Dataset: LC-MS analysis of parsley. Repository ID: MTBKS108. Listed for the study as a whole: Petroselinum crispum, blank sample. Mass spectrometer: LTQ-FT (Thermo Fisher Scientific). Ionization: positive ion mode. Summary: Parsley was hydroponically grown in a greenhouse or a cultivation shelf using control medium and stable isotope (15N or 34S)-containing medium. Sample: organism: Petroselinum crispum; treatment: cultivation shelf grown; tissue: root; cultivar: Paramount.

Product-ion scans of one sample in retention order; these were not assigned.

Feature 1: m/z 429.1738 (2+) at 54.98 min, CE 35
large (>15%): 364.6778	355.6837	391.6904	291.5944	584.3826
small (<15%): 356.3334	327.2427	599.5220	313.2277	130.0118	550.3447	420.6393	411.2975	308.1495	421.3985	410.3249	144.9852	333.1141	354.5449	179.0807	581.3664	397.7055

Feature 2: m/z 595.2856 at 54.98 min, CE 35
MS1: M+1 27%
large (>15%): 535.3790	487.4208	505.3510	578.3456	577.4606
small (<15%): 301.1884	576.7266	466.4816	488.4876	504.2180	470.3367

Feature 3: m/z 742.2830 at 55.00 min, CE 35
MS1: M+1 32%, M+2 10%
large (>15%): 724.3317	725.2878	706.3287	577.3794	595.3069	707.3839	578.3239	596.3934
small (<15%): 613.3418	649.4399	449.1519	492.3092	650.3063	417.3012	399.2363	274.1719	631.3106	474.3275

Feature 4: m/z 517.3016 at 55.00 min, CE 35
large (>15%): 500.3817	388.3636	371.3439	483.3269	387.3415	307.1924	499.2657
small (<15%): 248.1404	437.4149	353.1997	482.4297	354.3745	324.2056	336.1459	261.1841	472.4016	454.3703	471.4358	342.3552	455.4029	465.2834	377.1671

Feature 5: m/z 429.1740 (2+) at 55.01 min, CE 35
large (>15%): 364.6971	355.7564	584.2774	391.7480
small (<15%): 550.2863	291.7074	599.4951	313.1886	420.5556	421.3500	327.2802	411.2594	129.8873	145.0576	308.2142	419.5019	581.3092	333.2132	179.0806	728.3432	410.2970	300.2082

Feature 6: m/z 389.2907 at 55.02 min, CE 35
large (>15%): 371.3787

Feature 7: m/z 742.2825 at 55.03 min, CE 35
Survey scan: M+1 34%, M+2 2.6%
large (>15%): 724.3484	725.2964	706.3381	577.3873	595.3215	707.3654	578.3605	596.3834
small (<15%): 649.4220	492.3138	417.2394	631.2260	613.2221	650.4285	399.3085	667.4343

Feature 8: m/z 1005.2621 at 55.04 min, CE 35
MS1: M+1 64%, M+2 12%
large (>15%): 976.2061	977.3320	519.2140
small (<15%): 988.2571	975.4755	520.1707	337.2419	989.1265

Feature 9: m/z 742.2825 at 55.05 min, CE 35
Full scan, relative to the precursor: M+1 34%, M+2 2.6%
large (>15%): 725.3239	726.2905	707.4130	578.4008	596.3782	708.3920
small (<15%): 579.4084	577.5284	597.3491	595.5659	650.4048	614.2997	706.7933	651.4124	418.4421	615.4152	632.4376	493.2986

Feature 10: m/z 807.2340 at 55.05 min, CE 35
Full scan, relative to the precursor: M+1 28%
large (>15%): 519.1999	271.1243	289.2195
small (<15%): 559.2515	433.2123	789.3694	475.3408	717.1600	630.5140	586.4222	749.8399	501.1504	788.4042	675.0917	502.1339	721.2914	619.4096	617.7253	531.1552	272.0996	677.4049

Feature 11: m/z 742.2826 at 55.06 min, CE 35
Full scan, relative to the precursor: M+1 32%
large (>15%): 725.3235	726.4083	708.3702	707.4020	596.3683	578.3516	579.3174	597.4120
small (<15%): 577.3486	595.3926	650.4375	614.2374	633.4494	706.7084	494.3723	615.2422	632.4989	493.2615

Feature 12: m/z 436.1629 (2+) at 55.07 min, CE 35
large (>15%): 362.8472	371.8228	308.1360
small (<15%): 398.7147	363.7741	564.2733	590.2419	427.8755	320.2296	719.3306	427.0601

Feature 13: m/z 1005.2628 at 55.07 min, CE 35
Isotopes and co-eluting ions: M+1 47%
large (>15%): 976.2268	977.2283
small (<15%): 988.2817	519.1647	520.2181	975.5066	989.2339

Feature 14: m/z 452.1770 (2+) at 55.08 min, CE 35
large (>15%): 436.2575	371.7765
small (<15%): 378.8046	387.8029	434.3254	308.1690	414.8808	443.3991

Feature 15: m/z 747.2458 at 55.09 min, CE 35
large (>15%): 271.1359	433.2025	728.4464
small (<15%): 585.1961	599.4157	729.4333	710.3585	313.0465

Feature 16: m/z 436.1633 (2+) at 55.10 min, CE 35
large (>15%): 362.7726	371.6891	308.1499
small (<15%): 398.6294	427.5229	564.2993	590.3029	417.2769	418.2847	320.2246

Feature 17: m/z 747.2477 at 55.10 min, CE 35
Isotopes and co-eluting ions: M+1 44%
large (>15%): 271.1219	433.1145	728.3189
small (<15%): 585.2852	599.5176	729.3898	710.4309

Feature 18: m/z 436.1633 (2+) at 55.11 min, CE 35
large (>15%): 362.6863	363.3603	371.8373	308.1281
small (<15%): 398.8694	564.2324	590.2872	427.1266	427.8122	320.2514	372.7742	719.3538	418.3648	417.3397	565.2609	566.3339	595.4933

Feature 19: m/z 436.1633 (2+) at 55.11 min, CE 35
large (>15%): 362.8570	363.7451	371.8138	308.0844
small (<15%): 398.8938	428.2116	372.7888	427.4696	564.3485	590.2501	566.3395	719.2792

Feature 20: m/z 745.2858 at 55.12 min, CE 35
large (>15%): 726.2900	708.2991	727.4280	579.3848	597.3548	709.3434
small (<15%): 580.3386	598.4343	578.5258	596.6685	271.0436	669.3171	615.3507	651.6035	451.2597	650.7471	494.2679	577.2734

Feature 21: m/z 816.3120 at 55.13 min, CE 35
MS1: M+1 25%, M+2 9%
large (>15%): 798.4581	669.4230	687.3345
small (<15%): 686.3491	797.5714	668.3616	780.4068	651.3038

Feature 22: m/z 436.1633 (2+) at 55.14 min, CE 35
large (>15%): 362.7570	371.6700
small (<15%): 308.1817	398.5886	417.2952	427.4406	564.2752	590.2322	418.2361	719.2679	595.3450	320.1984

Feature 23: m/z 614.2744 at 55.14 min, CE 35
large (>15%): 596.3600	595.3443	581.2770	467.2946
small (<15%): 599.1484	578.4390	449.2043	538.5987	441.3318	582.6981	435.3078	306.0663	485.7258	582.0844	568.4412	482.4631	489.0865	571.0865	577.4361	597.2859	564.1710	602.4799

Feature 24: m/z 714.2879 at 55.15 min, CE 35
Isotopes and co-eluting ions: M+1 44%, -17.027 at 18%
large (>15%): 567.2936	639.3810
small (<15%): 585.2065	696.4694

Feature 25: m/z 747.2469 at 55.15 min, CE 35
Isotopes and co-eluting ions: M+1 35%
large (>15%): 271.0771	433.0963	272.1343	434.1390
small (<15%): 585.2844	586.3875	575.4086	729.3907	730.5334	313.1006

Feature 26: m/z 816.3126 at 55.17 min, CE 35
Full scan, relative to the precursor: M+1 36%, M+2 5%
large (>15%): 798.2934	669.3906	687.3482
small (<15%): 686.3337	668.3787	780.3662

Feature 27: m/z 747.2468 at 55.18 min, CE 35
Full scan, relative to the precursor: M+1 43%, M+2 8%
large (>15%): 271.0932	433.1389	272.1329	434.0807
small (<15%): 586.2773	585.5267	729.4452	575.4216	600.3674	584.7391

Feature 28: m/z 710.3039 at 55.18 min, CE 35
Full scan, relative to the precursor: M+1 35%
large (>15%): 563.3358	581.2411	333.2281	635.4317	692.2565	546.3278
small (<15%): 305.2416	307.3773	545.4020	617.4931	403.3575	272.2022	417.2960	564.2584	534.1816	385.3157	693.3663	471.4243	289.3558

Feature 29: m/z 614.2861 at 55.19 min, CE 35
large (>15%): 596.3815	595.4527	581.3618	582.4473	563.3221	485.3590	466.0518	604.8723
small (<15%): 467.0569	549.3585	324.1125	435.3920	577.4540	564.5148	476.9243	446.0490	459.3851	578.4691	468.0306	590.0543	484.1472	548.7183

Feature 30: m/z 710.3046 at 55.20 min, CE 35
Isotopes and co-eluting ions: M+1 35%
large (>15%): 563.3098	581.3892	333.1895	635.3448	692.4182	305.2077	403.2426
small (<15%): 546.3976	580.7846	617.2841	693.3553	272.1764	307.3157	417.2760	385.2441	289.2368	329.2460	443.2106	436.2320	519.3205	545.3372	231.1687

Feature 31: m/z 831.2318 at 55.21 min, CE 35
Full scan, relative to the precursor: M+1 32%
large (>15%): 519.2280	271.0925
small (<15%): 812.5294	433.1138	745.2563	813.5451	583.3511	651.3633	798.2270	313.2209

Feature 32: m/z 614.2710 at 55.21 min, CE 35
large (>15%): 596.2867	581.3337	595.2440	539.0569	582.4515
small (<15%): 485.2966	563.4377	597.6940	480.7314	589.1886	275.3061	467.2851	438.8201	468.4188	449.3029	306.3087	534.2775	327.0169	471.2476	552.3943	486.6758	590.3178

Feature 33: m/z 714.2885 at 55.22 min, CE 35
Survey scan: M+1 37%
large (>15%): 567.3153	568.3754
small (<15%): 639.3939	585.2204	640.5040

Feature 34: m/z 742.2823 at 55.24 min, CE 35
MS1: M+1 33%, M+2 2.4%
large (>15%): 724.2753	706.3238	577.3633	595.2795
small (<15%): 649.4106	631.4204	613.3203	417.3115	492.2926	667.3476	612.4312

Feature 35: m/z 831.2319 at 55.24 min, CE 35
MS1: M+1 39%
large (>15%): 519.2381	271.0554
small (<15%): 813.2551	433.1526	745.2969	583.3489	651.3003	812.2856	798.4719	475.3004

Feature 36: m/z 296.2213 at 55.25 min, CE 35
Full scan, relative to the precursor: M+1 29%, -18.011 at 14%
large (>15%): 278.1466
small (<15%): 142.1024	195.1904	279.1817

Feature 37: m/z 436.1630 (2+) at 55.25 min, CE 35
large (>15%): 362.8693	363.7109	371.8512	308.1215	428.1000
small (<15%): 372.7520	398.8464	564.2578	399.9875	566.3105	418.3312	419.2484	427.2163	320.3062	590.2291	719.3607	299.6457	364.4114

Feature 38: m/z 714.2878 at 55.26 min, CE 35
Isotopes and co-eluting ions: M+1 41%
large (>15%): 567.3102	568.4173
small (<15%): 639.4255	640.4584	585.2508	696.4566

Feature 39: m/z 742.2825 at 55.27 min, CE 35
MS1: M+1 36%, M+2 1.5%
large (>15%): 724.2693	706.3256	577.3102	595.2483
small (<15%): 649.3214	613.3519	492.2509	417.3876	631.3394	667.4673	612.3316

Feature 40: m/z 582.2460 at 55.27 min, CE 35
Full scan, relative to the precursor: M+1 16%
large (>15%): 564.3051	427.2021
small (<15%): 453.2229	563.6631	435.2916	409.2748	428.3435	489.1891	491.3659	520.3968	257.1631	507.2680

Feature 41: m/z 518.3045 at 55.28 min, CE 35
large (>15%): 388.3454	389.3912	500.4056
small (<15%): 501.3878	499.5142	356.3120	371.2919

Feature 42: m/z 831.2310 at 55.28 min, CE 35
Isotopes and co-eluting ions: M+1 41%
large (>15%): 519.1570	271.0647	520.2377
small (<15%): 272.1451	433.1301	583.2995	813.3221	313.1053	745.1896	475.2282	561.1647	651.3146

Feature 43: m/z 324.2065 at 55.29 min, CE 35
large (>15%): 268.1689
small (<15%): 212.1710

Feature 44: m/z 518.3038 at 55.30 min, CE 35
large (>15%): 388.3458	389.3609	500.3833
small (<15%): 501.3845	499.4061	371.3541	356.3076

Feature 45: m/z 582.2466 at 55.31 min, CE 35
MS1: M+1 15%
large (>15%): 564.3297	427.1849
small (<15%): 563.5951	453.2975	435.3522	520.4310	428.2424	489.3948	409.1821	257.2117	507.4353	299.2953	452.3096

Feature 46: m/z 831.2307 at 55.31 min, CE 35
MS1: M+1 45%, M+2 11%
large (>15%): 519.1822	271.0596	520.2899
small (<15%): 272.0981	583.2619	433.1655	813.4311	745.2947

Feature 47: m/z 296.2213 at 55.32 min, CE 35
large (>15%): 278.1467	142.0720
small (<15%): 195.1751	279.2529

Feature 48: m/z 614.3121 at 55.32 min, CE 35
large (>15%): 596.3784	581.3021	595.5538	467.3495	582.3522
small (<15%): 563.4072	564.4039	597.4114	306.1690	275.0886	449.3958	466.4213	578.3255	570.4683	380.2209	558.6590	484.2621	465.3080	418.0422	296.1330	589.7209	511.5935

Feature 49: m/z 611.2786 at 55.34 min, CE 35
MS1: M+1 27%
large (>15%): 579.3659	561.3915

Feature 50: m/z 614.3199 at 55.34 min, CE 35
large (>15%): 581.3455	596.3715	595.3777	582.4152	467.2897	306.1783
small (<15%): 485.5015	597.4409	324.1776	578.8918	564.6103	484.4767	569.5026	433.2125	293.2008	551.7995	563.4962	570.5769	453.4649	268.8731	524.1686	449.4423

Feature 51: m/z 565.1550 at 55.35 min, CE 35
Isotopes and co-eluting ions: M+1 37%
large (>15%): 271.0742	433.1143
small (<15%): 547.3998	546.4294	548.4686	435.2491

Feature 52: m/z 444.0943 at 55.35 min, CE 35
large (>15%): 237.0346
small (<15%): 425.3123	426.3257	378.8169	435.3242	434.4532	369.9165	176.9769	207.0122	411.2828

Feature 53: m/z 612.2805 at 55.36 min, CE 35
large (>15%): 579.3167	580.2858
small (<15%): 561.3486	562.3574	593.4221	594.3504

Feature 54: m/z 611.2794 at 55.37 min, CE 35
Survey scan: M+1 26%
large (>15%): 579.3644	561.3191
small (<15%): 593.3951

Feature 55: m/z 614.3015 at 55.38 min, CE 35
large (>15%): 581.2954	596.4488	582.4897	563.2584	467.3668
small (<15%): 595.4192	485.4888	539.4589	564.3942	540.5850	605.0391	578.1724	547.3224	486.4144	311.0944	532.7991	535.3825	484.4500	436.1512	597.5082	531.3925	306.2620

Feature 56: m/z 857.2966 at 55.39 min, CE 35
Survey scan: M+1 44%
large (>15%): 840.3067	841.4501	729.5357	711.3416	823.5579	782.9891	712.2753	693.0538	806.3139	700.4368	846.3954	343.3902	770.3593	667.8541	798.0815	815.1304	582.3694
small (<15%): 387.1967	601.4492	472.5184	791.2820	794.4191

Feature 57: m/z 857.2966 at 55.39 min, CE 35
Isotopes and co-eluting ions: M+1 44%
large (>15%): 840.3490	728.3644	839.3997	710.4424	520.8184	599.4113	828.3862	581.4290	584.1978	551.2144	609.5644	782.7780	650.7935	811.1352	729.5416	779.5383	555.4224	795.3168	325.3678	367.4073	554.7227	415.1622

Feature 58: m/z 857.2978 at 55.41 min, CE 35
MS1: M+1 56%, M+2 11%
large (>15%): 839.4019	840.4199	728.4013	710.2983	581.3113	711.3898	769.4422	353.3466
small (<15%): 455.3041	338.3902	796.4355	325.1667	729.4280	550.4056	814.6168	750.2878	617.5109	810.2564	555.2991	599.2823	795.4997	826.4041

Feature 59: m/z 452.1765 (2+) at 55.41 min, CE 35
large (>15%): 436.2868	434.3291
small (<15%): 371.7231	378.6485	387.7438	433.4835	308.2272	306.2519	398.7318

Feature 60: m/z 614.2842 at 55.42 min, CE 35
large (>15%): 581.3083	596.4815	595.4532
small (<15%): 582.3848	467.3978	563.4302	580.2424	564.4305	311.1511	485.3974	578.4966	484.5673	512.2982	553.4564	435.2700	296.1186	434.2697	534.3087	592.9529	493.3925	443.4667	568.4626
